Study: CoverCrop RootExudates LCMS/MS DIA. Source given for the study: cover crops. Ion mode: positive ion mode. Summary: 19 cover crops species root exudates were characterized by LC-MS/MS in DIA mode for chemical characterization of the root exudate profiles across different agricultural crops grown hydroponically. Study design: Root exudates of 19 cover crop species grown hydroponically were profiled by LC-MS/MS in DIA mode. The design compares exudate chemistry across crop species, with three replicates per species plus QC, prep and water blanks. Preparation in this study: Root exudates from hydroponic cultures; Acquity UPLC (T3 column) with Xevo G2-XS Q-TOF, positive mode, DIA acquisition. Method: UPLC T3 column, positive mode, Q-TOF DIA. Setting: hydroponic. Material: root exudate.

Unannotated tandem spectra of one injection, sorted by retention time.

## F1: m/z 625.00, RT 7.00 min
# Strong [above 10% of base peak]
100.1125, 112.1122, 135.0807, 149.0236, 207.0657, 225.1966, 265.1085, 272.2376, 284.2373, 286.2523, 413.1232, 535.3438, 555.1838, 579.3704, 580.3743, 593.3504, 623.3973
# Weak [below 10%]
172.0760, 258.2417, 373.1983, 485.1777, 531.2564

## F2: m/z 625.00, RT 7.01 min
# Strong [above 10% of base peak]
112.1125, 135.0809, 149.0237, 198.2220, 207.0653, 258.2424, 265.1079, 272.2376, 284.2373, 286.2524, 413.1226, 471.1981, 531.2573, 555.1840, 579.3707, 580.3737, 593.3496, 623.3968
# Weak [below 10%]
225.1969, 355.0807, 485.1774, 535.3435

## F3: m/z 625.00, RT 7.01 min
# Strong [above 10% of base peak]
112.1121, 135.0804, 149.0234, 198.2218, 207.0656, 258.2426, 265.1075, 272.2382, 284.2373, 286.2528, 413.1232, 471.1985, 531.2560, 555.1842, 579.3712, 580.3749, 593.3502, 623.3970
# Weak [below 10%]
355.0820, 472.2036, 535.3429, 594.3538

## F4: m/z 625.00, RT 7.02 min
# Strong [above 10% of base peak]
112.1125, 135.0807, 149.0235, 198.2221, 207.0657, 258.2430, 265.1078, 272.2381, 284.2374, 286.2534, 413.1238, 471.1990, 472.2032, 531.2571, 555.1834, 579.3710, 580.3740, 593.3506, 623.3972
# Weak [below 10%]
355.0824, 535.3454, 594.3539

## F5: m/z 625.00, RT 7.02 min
# Strong [above 10% of base peak]
112.1125, 116.0707, 149.0235, 207.0659, 265.1085, 270.2420, 272.2379, 284.2375, 286.2530, 330.2644, 471.1984, 472.2023, 491.2379, 531.2573, 555.1842, 579.3712, 580.3740, 593.3503, 623.3979
# Weak [below 10%]
135.0808, 413.1241, 421.3419

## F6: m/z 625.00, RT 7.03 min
# Strong [above 10% of base peak]
112.1122, 116.0707, 149.0238, 207.0654, 270.2427, 271.2460, 272.2390, 284.2368, 286.2531, 330.2639, 471.1977, 491.2372, 579.3705, 593.3500, 623.3969
# Weak [below 10%]
265.1079, 331.2672, 413.1237, 421.3412, 531.2567, 555.1835, 580.3750

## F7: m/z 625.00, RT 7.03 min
# Strong [above 10% of base peak]
112.1123, 116.0708, 270.2429, 271.2461, 330.2637, 491.2366, 579.3709, 623.3974
# Weak [below 10%]
117.0735, 149.0234, 207.0658, 265.1077, 272.2408, 284.2371, 286.2530, 331.2674, 413.1230, 471.1980, 492.2406, 580.3738, 593.3501

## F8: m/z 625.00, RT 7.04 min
# Strong [above 10% of base peak]
112.1124, 116.0708, 270.2431, 271.2461, 330.2641, 491.2371, 579.3708, 623.3973
# Weak [below 10%]
117.0731, 149.0237, 207.0659, 272.2405, 284.2371, 286.2534, 331.2674, 413.1233, 492.2398, 593.3510

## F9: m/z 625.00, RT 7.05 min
# Strong [above 10% of base peak]
112.1123, 116.0710, 270.2433, 271.2463, 330.2643, 491.2368, 623.3974
# Weak [below 10%]
117.0734, 149.0238, 207.0659, 272.2406, 284.2373, 286.2527, 331.2680, 413.1233, 492.2400, 579.3713, 593.3502

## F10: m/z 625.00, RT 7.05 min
# Strong [above 10% of base peak]
112.1121, 116.0709, 149.0236, 207.0657, 240.2328, 270.2430, 271.2465, 330.2641, 491.2365, 579.3710, 623.3975
# Weak [below 10%]
117.0723, 135.0807, 265.1081, 272.2395, 284.2372, 286.2534, 331.2670, 389.3157, 413.1226, 492.2419, 593.3503

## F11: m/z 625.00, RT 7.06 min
# Strong [above 10% of base peak]
112.1124, 116.0709, 149.0238, 207.0653, 240.2326, 241.2359, 265.1082, 270.2428, 271.2457, 272.2388, 284.2369, 286.2529, 330.2639, 423.2882, 445.2692, 491.2368, 579.3706, 623.3974
# Weak [below 10%]
331.2673, 389.3166, 593.3502, 599.2109

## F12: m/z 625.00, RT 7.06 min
# Strong [above 10% of base peak]
112.1123, 116.0710, 240.2328, 241.2363, 265.1078, 270.2422, 423.2882, 623.3974
# Weak [below 10%]
149.0238, 207.0658, 272.2383, 284.2375, 286.2529, 330.2643, 445.2696, 491.2376, 511.1578, 579.3702

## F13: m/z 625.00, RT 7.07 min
# Strong [above 10% of base peak]
240.2329, 241.2362, 265.1076, 423.2891, 511.1577, 623.3976
# Weak [below 10%]
112.1124, 149.0237, 207.0657, 270.2416, 445.2700, 579.3705

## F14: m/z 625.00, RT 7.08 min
# Strong [above 10% of base peak]
207.0656, 240.2328, 241.2360, 265.1077, 511.1580, 623.3973
# Weak [below 10%]
112.1124, 149.0237, 423.2892, 445.2689, 512.1613

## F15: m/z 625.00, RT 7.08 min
# Strong [above 10% of base peak]
207.0659, 240.2327, 241.2359, 265.1075, 511.1573, 623.3972
# Weak [below 10%]
112.1124, 149.0239, 183.1749, 286.2538, 423.2889, 439.3567, 512.1608

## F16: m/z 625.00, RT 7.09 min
# Strong [above 10% of base peak]
112.1124, 149.0237, 207.0655, 240.2328, 241.2363, 265.1076, 439.3569, 511.1580, 623.3978
# Weak [below 10%]
183.1749, 266.1116, 272.2370, 284.2372, 286.2528, 323.2485, 421.3459, 440.3601, 512.1609, 529.2055, 579.3704, 597.3779

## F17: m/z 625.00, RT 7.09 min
# Strong [above 10% of base peak]
112.1125, 149.0236, 207.0657, 240.2327, 241.2361, 265.1078, 286.2527, 421.3462, 439.3570, 511.1575, 529.2047, 597.3778, 623.3972
# Weak [below 10%]
230.1182, 272.2375, 284.2375, 440.3600, 512.1604, 565.1907, 579.3699, 587.1738, 615.3887

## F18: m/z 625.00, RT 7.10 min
# Strong [above 10% of base peak]
112.1122, 149.0237, 207.0658, 240.2326, 241.2360, 265.1077, 284.2374, 286.2529, 421.3465, 439.3568, 440.3601, 511.1578, 515.2253, 529.2049, 565.1906, 566.1939, 579.3695, 587.1727, 587.2844, 588.1763, 597.3785, 623.3976

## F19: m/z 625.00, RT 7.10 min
# Strong [above 10% of base peak]
112.1125, 149.0241, 207.0659, 240.2328, 265.1078, 286.2531, 421.3467, 439.3575, 457.1337, 511.1581, 515.2260, 565.1909, 566.1943, 587.1732, 587.2846, 588.1768, 623.3976
# Weak [below 10%]
272.2382, 284.2380, 516.2299, 529.2044, 597.3779

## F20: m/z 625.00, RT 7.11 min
# Strong [above 10% of base peak]
112.1126, 207.0662, 265.1077, 457.1335, 511.1584, 515.2260, 565.1911, 566.1943, 587.1730, 588.1766, 623.3983
# Weak [below 10%]
149.0236, 240.2325, 284.2375, 286.2536, 439.3582, 516.2301, 567.1974, 587.2861, 589.1793

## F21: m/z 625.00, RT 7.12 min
# Strong [above 10% of base peak]
207.0660, 265.1078, 457.1334, 511.1588, 515.2262, 565.1912, 566.1945, 587.1732, 588.1766
# Weak [below 10%]
112.1125, 149.0238, 286.2540, 512.1619, 516.2304, 567.1964, 587.2865, 589.1793, 623.3978

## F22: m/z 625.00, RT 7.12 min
# Strong [above 10% of base peak]
112.1126, 149.0238, 207.0659, 265.1076, 457.1336, 511.1582, 515.2260, 565.1907, 566.1943, 587.1729, 588.1761
# Weak [below 10%]
266.1117, 284.2373, 286.2534, 512.1618, 516.2302, 567.1977, 587.2860, 589.1790, 623.3983

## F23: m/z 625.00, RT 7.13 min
# Strong [above 10% of base peak]
112.1125, 149.0238, 207.0660, 265.1076, 286.2536, 457.1334, 511.1579, 512.1619, 515.2258, 565.1907, 566.1944, 587.1727, 587.2852, 588.1766, 623.3973
# Weak [below 10%]
189.0551, 266.1114, 272.2379, 284.2383, 298.2527, 516.2311, 567.1980

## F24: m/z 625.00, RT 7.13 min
# Strong [above 10% of base peak]
112.1124, 149.0237, 189.0559, 207.0658, 265.1076, 266.1115, 284.2374, 286.2533, 298.2531, 311.1472, 511.1581, 512.1620, 515.2271, 565.1911, 566.1943, 587.1729, 587.2838, 588.1767, 623.3978
# Weak [below 10%]
229.0487, 272.2377, 457.1337

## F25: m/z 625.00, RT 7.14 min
# Strong [above 10% of base peak]
112.1125, 149.0238, 189.0561, 207.0657, 265.1078, 266.1113, 284.2373, 286.2532, 298.2533, 311.1472, 511.1580, 512.1619, 565.1910, 566.1943, 587.1735, 587.2847, 623.3975
# Weak [below 10%]
133.0860, 229.0480, 272.2373, 519.3120, 588.1765

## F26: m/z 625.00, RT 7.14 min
# Strong [above 10% of base peak]
112.1125, 133.0869, 149.0238, 189.0559, 207.0660, 265.1076, 266.1113, 272.2380, 284.2379, 286.2533, 298.2533, 311.1471, 425.1585, 495.3008, 511.1575, 512.1611, 565.1912, 587.1733, 587.2841, 623.3975
# Weak [below 10%]
135.0806, 519.3146

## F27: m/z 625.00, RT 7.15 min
# Strong [above 10% of base peak]
112.1124, 133.0881, 134.0966, 149.0238, 189.0557, 207.0657, 254.1922, 265.1078, 266.1118, 268.2076, 272.2382, 284.2374, 286.2535, 298.2528, 311.1476, 425.1586, 495.3011, 511.1581, 512.1614, 519.3145, 587.1754, 623.3976

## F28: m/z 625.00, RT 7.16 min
# Strong [above 10% of base peak]
91.0544, 112.1123, 133.0872, 134.0968, 135.0806, 149.0237, 189.0561, 207.0659, 254.1910, 265.1075, 266.1111, 272.2374, 284.2378, 286.2531, 298.2532, 311.1468, 425.1590, 495.3007, 511.1579, 512.1621, 519.3135, 623.3970

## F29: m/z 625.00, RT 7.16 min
# Strong [above 10% of base peak]
112.1127, 120.0815, 133.0883, 134.0979, 149.0238, 189.0555, 207.0662, 265.1079, 266.1107, 268.2068, 272.2385, 277.1547, 284.2374, 286.2534, 298.2534, 311.1482, 495.3019, 511.1581, 512.1620, 519.3124, 573.2324, 623.3958

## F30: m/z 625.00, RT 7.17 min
# Strong [above 10% of base peak]
112.1125, 120.0812, 133.0874, 135.0819, 149.0238, 189.0557, 207.0658, 265.1078, 266.1117, 268.2064, 272.2371, 277.1550, 284.2374, 286.2534, 298.2534, 311.1483, 416.3641, 511.1583, 512.1619, 519.3137, 573.2314, 623.3972
